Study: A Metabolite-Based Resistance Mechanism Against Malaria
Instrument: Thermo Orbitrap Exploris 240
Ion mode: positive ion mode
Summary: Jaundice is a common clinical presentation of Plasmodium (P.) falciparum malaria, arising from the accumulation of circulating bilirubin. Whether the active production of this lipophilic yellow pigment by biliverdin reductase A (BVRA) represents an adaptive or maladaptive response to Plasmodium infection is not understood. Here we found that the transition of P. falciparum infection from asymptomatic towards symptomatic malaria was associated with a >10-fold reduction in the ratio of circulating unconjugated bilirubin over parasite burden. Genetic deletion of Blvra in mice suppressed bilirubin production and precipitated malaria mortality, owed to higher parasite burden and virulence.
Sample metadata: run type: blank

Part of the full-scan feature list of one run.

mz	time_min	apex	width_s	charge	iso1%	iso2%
306.8934	12.21	1.3e4	18	-	-	-
74.1049	12.23	1.1e4	56	-	-	-
282.1905	12.23	1.0e4	16	-	-	-
207.1586	12.23	1.0e4	9	-	-	-
335.9087	12.23	9.5e3	9	-	-	-
158.1172	12.24	1.2e4	99	-	-	-
307.8916	12.26	1.5e4	6	-	-	-
358.2064	12.26	1.3e4	71	-	-	-
305.9118	12.26	1.1e4	52	-	-	-
301.8749	12.27	1.4e4	113	-	-	-
268.1750	12.27	1.3e4	10	-	-	-
387.8351	12.29	1.0e4	7	-	-	-
352.3050	12.30	1.2e4	27	-	-	-
200.1640	12.30	1.1e4	21	-	-	-
129.1383	12.30	1.1e4	44	-	-	-
178.0351	12.30	9.8e3	41	-	-	-
288.1800	12.32	1.4e4	12	-	-	-
308.2788	12.32	1.1e4	8	-	-	-
571.4596	12.32	1.0e4	21	-	-	-
628.4980	12.32	9.7e3	9	-	-	-
183.9444	12.33	1.2e4	59	-	-	-
307.8909	12.35	1.6e4	10	-	-	-
163.1226	12.35	1.2e4	64	-	-	-
286.2370	12.36	1.1e4	54	-	-	-
324.2373	12.38	1.4e4	24	-	-	-
144.1016	12.38	1.2e4	33	-	-	-
202.9149	12.38	9.8e3	18	-	-	-
332.8793	12.38	9.6e3	12	-	-	-
91.0525	12.39	1.1e4	25	-	-	-
73.0839	12.39	1.0e4	12	-	-	-
163.9646	12.39	9.7e3	6	-	-	-
331.2084	12.43	1.2e4	69	-	-	-
346.2216	12.43	1.0e4	32	-	-	-
314.9429	12.44	1.2e4	85	-	-	-
306.8936	12.44	1.1e4	17	-	-	-
274.1414	12.44	1.1e4	12	-	-	-
177.9512	12.46	1.0e4	5	-	-	-
227.1273	12.46	1.0e4	31	-	-	-
304.8952	12.47	1.7e4	72	-	-	-
156.1128	12.47	1.2e4	36	-	-	-
352.2322	12.47	1.2e4	49	-	-	-
207.1586	12.47	1.2e4	19	-	-	-
97.0394	12.47	1.1e4	53	-	-	-
304.1748	12.47	9.6e3	41	-	-	-
394.3416	12.49	1.7e4	48	-	-	-
295.2109	12.49	1.4e4	323	-	-	-
306.8920	12.49	1.1e4	5	-	-	-
312.2526	12.49	1.0e4	23	-	-	-
173.1069	12.50	1.2e4	20	-	-	-
74.0875	12.52	1.1e4	28	-	-	-
307.8914	12.53	1.5e4	11	-	-	-
282.2210	12.53	1.0e4	9	-	-	-
453.3970	12.53	9.5e3	13	-	-	-
409.3709	12.55	1.1e4	44	-	-	-
243.2062	12.55	9.8e3	5	-	-	-
426.3052	12.56	1.2e4	25	-	-	-
324.8823	12.56	1.0e4	40	-	-	-
314.2683	12.56	9.8e3	5	-	-	-
62.0599	12.56	9.5e3	18	-	-	-
367.2681	12.58	9.5e3	19	-	-	-
307.8915	12.59	1.6e4	6	-	-	-
185.1280	12.59	1.1e4	93	-	-	-
322.8679	12.59	1.0e4	28	-	-	-
365.3446	12.59	1.0e4	25	-	-	-
170.0960	12.59	9.8e3	27	-	-	-
685.2019	12.61	1.3e4	33	-	-	-
334.2217	12.61	1.2e4	165	-	-	-
186.9558	12.62	1.4e4	20	-	-	-
183.9445	12.62	1.1e4	28	-	-	-
332.2061	12.62	1.1e4	49	-	-	-
210.9053	12.62	9.6e3	28	-	-	-
255.9436	12.64	1.9e4	98	-	-	-
369.8622	12.64	1.4e4	68	-	-	-
658.5084	12.64	1.1e4	27	-	-	-
513.4179	12.64	1.1e4	20	-	-	-
290.1956	12.64	1.1e4	128	-	-	-
193.9732	12.69	3.3e4	338	-	-	-
841.2758	12.69	1.2e4	13	-	-	-
98.0598	12.69	1.2e4	146	-	-	-
221.1136	12.69	1.1e4	23	-	-	-
288.1799	12.69	1.0e4	40	-	-	-
330.2633	12.69	9.9e3	22	-	-	-
235.1535	12.69	9.9e3	15	-	-	-
343.3311	12.70	1.8e4	332	-	-	-
84.0635	12.70	1.1e4	52	-	-	-
157.1696	12.70	1.1e4	28	-	-	-
223.1536	12.70	1.1e4	21	-	-	-
314.9428	12.72	1.1e4	17	-	-	-
278.8925	12.72	1.1e4	42	-	-	-
307.8915	12.73	1.9e4	5	-	-	-
282.9044	12.73	1.4e4	112	-	-	-
464.3571	12.73	9.9e3	19	-	-	-
230.1746	12.73	9.9e3	29	-	-	-
171.1852	12.75	9.9e3	23	-	-	-
181.1695	12.75	9.6e3	11	-	-	-
202.9983	12.75	9.4e3	11	-	-	-
144.0652	12.75	9.4e3	17	-	-	-
185.0229	12.76	3.0e4	336	-	-	-
852.3042	12.76	1.2e4	7	-	-	-
117.1383	12.78	6.4e4	118	-	-	-
307.8902	12.78	1.3e4	15	-	-	-
162.9066	12.79	9.6e3	8	-	-	-
426.3052	12.81	1.1e4	101	-	-	-
124.0754	12.81	1.1e4	25	-	-	-
143.9965	12.82	6.0e4	391	-	-	-
146.1536	12.82	1.0e4	46	-	-	-
173.1069	12.82	1.0e4	18	-	-	-
73.0840	12.82	1.0e4	20	-	-	-
382.2792	12.82	9.4e3	17	-	-	-
306.8935	12.84	1.1e4	20	-	-	-
322.8680	12.84	9.8e3	12	-	-	-
502.3469	12.85	1.1e4	11	-	-	-
337.3135	12.85	1.0e4	28	-	-	-
62.0599	12.85	1.0e4	16	-	-	-
172.1151	12.87	1.3e4	33	-	-	-
158.1172	12.87	1.2e4	15	-	-	-
354.2842	12.87	1.2e4	33	-	-	-
354.9313	12.87	1.2e4	105	-	-	-
389.2568	12.87	9.5e3	8	-	-	-
363.3097	12.88	1.3e4	8	-	-	-
436.3986	12.88	1.1e4	18	-	-	-
307.8912	12.90	1.6e4	29	-	-	-
384.3100	12.90	1.5e4	112	-	-	-
327.0074	12.90	1.1e4	20	-	-	-
126.9893	12.90	1.0e4	16	-	-	-
453.3969	12.90	9.8e3	16	-	-	-
285.9080	12.93	1.2e4	34	-	-	-
314.2683	12.93	1.1e4	22	-	-	-
227.1750	12.93	9.4e3	5	-	-	-
173.1361	12.95	1.5e4	103	-	-	-
280.0962	12.95	9.8e3	6	-	-	-
341.9036	12.96	1.1e4	121	-	-	-
74.1047	12.98	1.0e4	9	-	-	-
212.1641	12.98	1.0e4	15	-	-	-
145.0969	13.01	2.8e4	29	-	-	-
186.1120	13.01	1.1e4	36	-	-	-
374.3005	13.02	7.7e4	357	-	-	-
381.3396	13.02	1.2e4	74	-	-	-
96.0805	13.02	1.1e4	87	-	-	-
183.1681	13.02	1.1e4	32	-	-	-
153.1383	13.02	1.0e4	13	-	-	-
181.1420	13.04	6.2e4	5	-	-	-
280.0555	13.04	1.5e4	5	-	-	-
852.1368	13.04	1.3e4	6	3	86	-
103.1308	13.04	1.3e4	154	-	-	-
163.9647	13.04	1.0e4	7	-	-	-
112.0502	13.04	9.8e3	35	-	-	-
225.1025	13.05	6.8e4	6	-	-	-
146.1649	13.05	4.9e4	6	-	-	-
263.0820	13.05	4.0e4	5	-	-	-
175.1186	13.05	3.7e4	7	-	-	-
306.0433	13.05	3.4e4	6	-	-	-
284.0615	13.05	3.0e4	6	-	-	-
283.0639	13.05	2.9e4	6	-	-	-
383.2520	13.05	2.6e4	4	-	-	-
164.1122	13.05	2.1e4	6	-	-	-
185.1100	13.05	2.0e4	6	-	-	-
183.1429	13.05	1.9e4	6	-	-	-
202.1173	13.05	1.7e4	4	-	-	-
418.1874	13.05	1.7e4	4	-	-	-
305.0455	13.05	1.5e4	6	-	-	-
296.0146	13.05	1.5e4	5	-	-	-
285.0590	13.05	1.4e4	6	-	-	-
117.1034	13.05	1.3e4	5	-	-	-
314.9428	13.05	1.2e4	23	-	-	-
142.0972	13.05	1.2e4	200	-	-	-
182.9806	13.05	1.2e4	17	-	-	-
182.1357	13.07	7.2e4	6	-	-	-
219.0945	13.07	3.5e4	6	-	-	-
265.0910	13.07	3.1e4	6	-	-	-
279.0826	13.07	2.9e4	6	-	-	-
241.0764	13.07	2.5e4	6	-	-	-
287.0730	13.07	2.5e4	6	-	-	-
135.1140	13.07	1.7e4	6	-	-	-
134.1299	13.07	1.4e4	4	-	-	-
184.1440	13.07	1.3e4	8	-	-	-
395.3552	13.07	1.2e4	46	-	-	-
214.1797	13.07	1.1e4	65	-	-	-
325.2479	13.07	1.1e4	9	-	-	-
274.0329	13.07	1.0e4	4	-	-	-
330.2632	13.07	1.0e4	10	-	-	-
178.0351	13.07	9.4e3	7	-	-	-
129.1384	13.07	9.4e3	7	-	-	-
306.1174	13.08	2.1e4	6	-	-	-
366.2842	13.08	1.1e4	21	-	-	-
227.1273	13.08	9.7e3	13	-	-	-
142.1223	13.08	9.6e3	14	-	-	-
409.3708	13.10	1.2e4	20	-	-	-
222.1120	13.13	1.7e4	195	-	-	-
101.1151	13.15	1.6e4	125	-	-	-
195.1851	13.15	1.1e4	20	-	-	-
152.9468	13.16	3.2e4	394	-	-	-
227.1220	13.16	1.1e4	20	-	-	-
323.8658	13.18	1.5e4	16	-	-	-
144.1016	13.18	1.1e4	12	-	-	-
296.2577	13.18	1.1e4	22	-	-	-
124.0754	13.18	1.1e4	30	-	-	-
332.2061	13.18	1.0e4	5	-	-	-
332.3434	13.18	1.0e4	19	-	-	-
126.9893	13.18	9.8e3	10	-	-	-
502.3470	13.18	9.6e3	22	-	-	-
158.1172	13.19	1.2e4	52	-	-	-
127.1227	13.19	1.2e4	11	-	-	-
171.0074	13.19	1.2e4	59	-	-	-
314.2683	13.19	1.1e4	8	-	-	-
288.9216	13.21	1.8e4	111	-	-	-
368.8643	13.21	1.0e4	13	-	-	-
360.8741	13.21	1.0e4	17	-	-	-
322.8680	13.21	9.5e3	7	-	-	-
527.4335	13.22	1.4e4	98	-	-	-
210.9052	13.24	1.0e4	10	-	-	-
301.8748	13.24	9.6e3	14	-	-	-
841.2755	13.25	2.4e4	16	-	-	-
307.8910	13.25	1.6e4	14	-	-	-
341.9036	13.25	1.1e4	12	-	-	-
198.1484	13.25	1.1e4	20	-	-	-
139.0498	13.27	1.9e4	32	-	-	-
177.9512	13.27	1.0e4	14	-	-	-
183.9444	13.28	1.2e4	15	-	-	-
171.1376	13.30	1.8e4	180	-	-	-
381.3395	13.30	1.1e4	39	-	-	-
305.9117	13.30	1.1e4	14	-	-	-
157.1695	13.31	1.2e4	19	-	-	-
139.0862	13.33	1.0e4	14	-	-	-
184.1440	13.34	1.4e4	29	-	-	-
103.1227	13.36	9.2e4	219	-	-	-
272.2327	13.36	2.9e4	320	-	-	-
266.1511	13.36	1.5e4	17	-	-	-
213.0702	13.36	1.3e4	7	-	-	-
268.0085	13.36	1.3e4	5	-	-	-
147.1125	13.36	1.1e4	10	-	-	-
282.2785	13.36	1.1e4	20	-	-	-
106.0859	13.36	1.1e4	19	-	-	-
132.0652	13.36	9.5e3	16	-	-	-
286.2370	13.36	9.4e3	13	-	-	-
136.1060	13.38	9.1e4	7	-	-	-
263.0820	13.38	8.1e4	5	-	-	-
197.0963	13.38	6.3e4	7	-	-	-
247.1081	13.38	6.2e4	5	-	-	-
256.0554	13.38	5.4e4	7	-	-	-
146.1648	13.38	5.1e4	6	-	-	-
152.1292	13.38	4.5e4	6	-	-	-
368.2190	13.38	3.3e4	7	-	-	-
255.0577	13.38	3.0e4	6	-	-	-
89.0973	13.38	2.7e4	7	-	-	-
277.0393	13.38	2.6e4	7	-	-	-
259.0667	13.38	2.4e4	7	-	-	-
352.2450	13.38	2.2e4	7	-	-	-
362.1752	13.38	2.0e4	5	-	-	-
198.1596	13.38	1.5e4	32	-	-	-
257.0528	13.38	1.4e4	5	-	-	-
252.0493	13.38	1.2e4	4	-	-	-
346.0246	13.38	1.2e4	4	-	-	-
245.0287	13.38	1.1e4	5	-	-	-
144.0652	13.38	1.1e4	6	-	-	-
182.9806	13.38	1.1e4	6	-	-	-
237.0848	13.39	4.1e4	7	-	-	-
278.0372	13.39	2.9e4	7	-	-	-
246.0265	13.39	1.8e4	4	-	-	-
393.2966	13.39	1.6e4	22	-	-	-
251.0764	13.39	1.4e4	5	-	-	-
156.1127	13.39	1.3e4	49	-	-	-
243.2789	13.39	1.1e4	6	-	-	-
186.1484	13.39	1.0e4	29	-	-	-
171.0053	13.41	1.3e4	214	-	-	-
227.1749	13.41	1.0e4	17	-	-	-
172.1059	13.41	9.8e3	14	-	-	-
331.1174	13.41	9.7e3	11	-	-	-
200.1640	13.41	9.5e3	21	-	-	-
365.3446	13.41	9.4e3	18	-	-	-
188.2116	13.42	2.1e4	31	-	-	-
890.6446	13.44	1.6e4	8	-	-	-
346.2216	13.44	1.3e4	53	-	-	-
330.2267	13.44	1.1e4	4	-	-	-
226.1296	13.47	2.6e4	84	-	-	-
212.1640	13.47	1.2e4	44	-	-	-
436.3986	13.47	1.0e4	13	-	-	-
341.9035	13.48	1.0e4	27	-	-	-
103.1308	13.50	1.1e4	18	-	-	-
248.0415	13.51	4.7e4	7	-	-	-
293.0086	13.51	4.2e4	6	-	-	-
328.0181	13.51	2.7e4	7	-	-	-
841.3874	13.51	2.3e4	9	-	-	-
248.0477	13.51	2.0e4	6	-	-	-
841.2205	13.51	1.7e4	9	-	-	-
305.9622	13.51	1.6e4	5	-	-	-
146.0809	13.51	1.6e4	381	-	-	-
350.0000	13.51	1.4e4	6	-	-	-
483.4074	13.51	1.3e4	60	-	-	-
314.9427	13.51	1.2e4	7	-	-	-
186.1120	13.51	1.0e4	12	-	-	-
251.0406	13.53	9.1e4	6	-	-	-
250.0441	13.53	2.2e4	5	-	-	-
799.2616	13.53	2.1e4	17	-	-	-
271.0267	13.53	1.7e4	6	-	-	-
368.9705	13.53	1.6e4	5	-	-	-
346.9887	13.53	1.6e4	6	-	-	-
663.4518	13.53	1.4e4	32	-	-	-
308.9823	13.53	1.3e4	6	-	-	-
422.3831	13.55	1.2e4	21	-	-	-
760.2178	13.55	1.2e4	18	-	-	-
332.2060	13.55	1.1e4	12	-	-	-
332.3433	13.55	1.0e4	44	-	-	-
312.2374	13.55	9.9e3	16	-	-	-
354.9312	13.56	1.3e4	21	-	-	-
316.2111	13.56	1.2e4	24	-	-	-
324.2373	13.56	1.2e4	103	-	-	-
331.2084	13.56	1.1e4	40	-	-	-
377.2282	13.56	1.1e4	19	-	-	-
361.3651	13.56	1.0e4	11	-	-	-
210.9052	13.56	1.0e4	9	-	-	-
891.0574	13.59	1.7e4	7	-	-	-
183.9444	13.59	1.1e4	11	-	-	-
368.8642	13.59	1.1e4	17	-	-	-
126.9893	13.59	1.0e4	30	-	-	-
112.0503	13.59	1.0e4	6	-	-	-
890.5861	13.61	1.5e4	16	-	-	-
890.5269	13.61	1.4e4	8	-	-	-
124.0754	13.61	1.3e4	55	-	-	-
314.1802	13.61	1.1e4	42	-	-	-
139.0478	13.62	1.4e4	75	-	-	-
282.9043	13.62	1.4e4	57	-	-	-
132.0652	13.62	1.0e4	40	-	-	-
345.2305	13.64	1.1e4	12	-	-	-
841.1654	13.65	3.2e4	4	-	-	-
318.2268	13.65	1.3e4	144	-	-	-
173.1069	13.65	1.1e4	41	-	-	-
200.1640	13.65	1.1e4	35	-	-	-
186.1960	13.65	9.6e3	22	-	-	-
370.2789	13.67	1.1e4	17	-	-	-
227.1220	13.67	1.0e4	31	-	-	-
314.9427	13.68	1.1e4	17	-	-	-
323.8657	13.68	1.1e4	33	-	-	-
841.2198	13.70	1.5e4	12	-	-	-
843.7197	13.70	1.1e4	13	-	-	-
841.4426	13.71	2.0e4	8	-	-	-
685.2016	13.71	1.3e4	59	-	-	-
227.1273	13.71	1.2e4	40	-	-	-
358.2064	13.71	1.1e4	9	-	-	-
218.2222	13.73	3.5e4	40	-	-	-
513.4178	13.73	1.2e4	31	-	-	-
146.1536	13.73	1.1e4	8	-	-	-
187.9808	13.74	1.3e4	120	-	-	-
98.0597	13.74	1.0e4	12	-	-	-
797.1565	13.76	1.4e4	8	-	-	-
307.8916	13.76	1.4e4	17	-	-	-
230.1745	13.76	1.2e4	6	-	-	-
284.1698	13.76	1.1e4	6	-	-	-
183.1123	13.76	9.6e3	6	-	-	-
288.1799	13.78	1.1e4	48	-	-	-
266.9374	13.78	9.5e3	17	-	-	-
155.1063	13.79	1.4e4	190	-	-	-
325.2478	13.79	9.8e3	19	-	-	-
256.2265	13.79	9.6e3	6	-	-	-
238.9068	13.81	1.6e4	102	-	-	-
187.1436	13.81	1.4e4	61	-	-	-
290.1955	13.81	1.2e4	68	-	-	-
341.2427	13.82	1.4e4	332	-	-	-
282.2783	13.82	9.9e3	6	-	-	-
384.3099	13.84	1.2e4	27	-	-	-
296.2576	13.84	1.1e4	36	-	-	-
304.1748	13.85	1.2e4	9	-	-	-
221.1135	13.85	1.1e4	18	-	-	-
312.2526	13.85	1.0e4	7	-	-	-
225.1957	13.85	9.9e3	13	-	-	-
306.8923	13.87	1.3e4	32	-	-	-
369.8621	13.88	1.1e4	17	-	-	-
394.3416	13.90	1.5e4	126	-	-	-
360.8741	13.90	1.2e4	45	-	-	-
74.1050	13.90	1.0e4	13	-	-	-
173.1644	13.91	1.3e4	43	-	-	-
177.1131	13.91	1.2e4	21	-	-	-
330.2632	13.91	1.1e4	11	-	-	-
84.0634	13.91	1.1e4	21	-	-	-
890.9970	13.91	1.0e4	11	-	-	-
368.8644	13.91	9.7e3	6	-	-	-
377.3258	13.91	9.5e3	13	-	-	-
797.1048	13.93	2.4e4	15	-	-	-
799.4214	13.93	1.7e4	7	-	-	-
137.0455	13.93	1.2e4	65	-	-	-
156.1128	13.93	1.0e4	15	-	-	-
841.1082	13.94	2.1e4	6	-	-	-
757.2486	13.94	1.5e4	6	-	-	-
305.9117	13.94	1.1e4	13	-	-	-
464.3568	13.94	1.1e4	5	-	-	-
112.0502	13.94	1.0e4	13	-	-	-
285.2094	13.94	9.9e3	25	-	-	-
354.2480	13.94	9.5e3	10	-	-	-
114.1274	13.96	1.4e4	226	-	-	-
79.9895	13.96	9.8e3	21	-	-	-
192.1589	13.96	9.6e3	31	-	-	-
890.9401	13.97	1.7e4	12	-	-	-
893.1748	13.97	1.6e4	6	-	-	-
62.0599	13.97	1.2e4	65	-	-	-
184.1440	13.97	1.1e4	9	-	-	-
799.2078	13.97	1.1e4	7	-	-	-
841.0535	13.97	9.8e3	12	-	-	-
436.3986	13.97	9.4e3	12	-	-	-
890.4649	13.99	1.4e4	9	-	-	-
843.7226	14.01	2.0e4	13	-	-	-
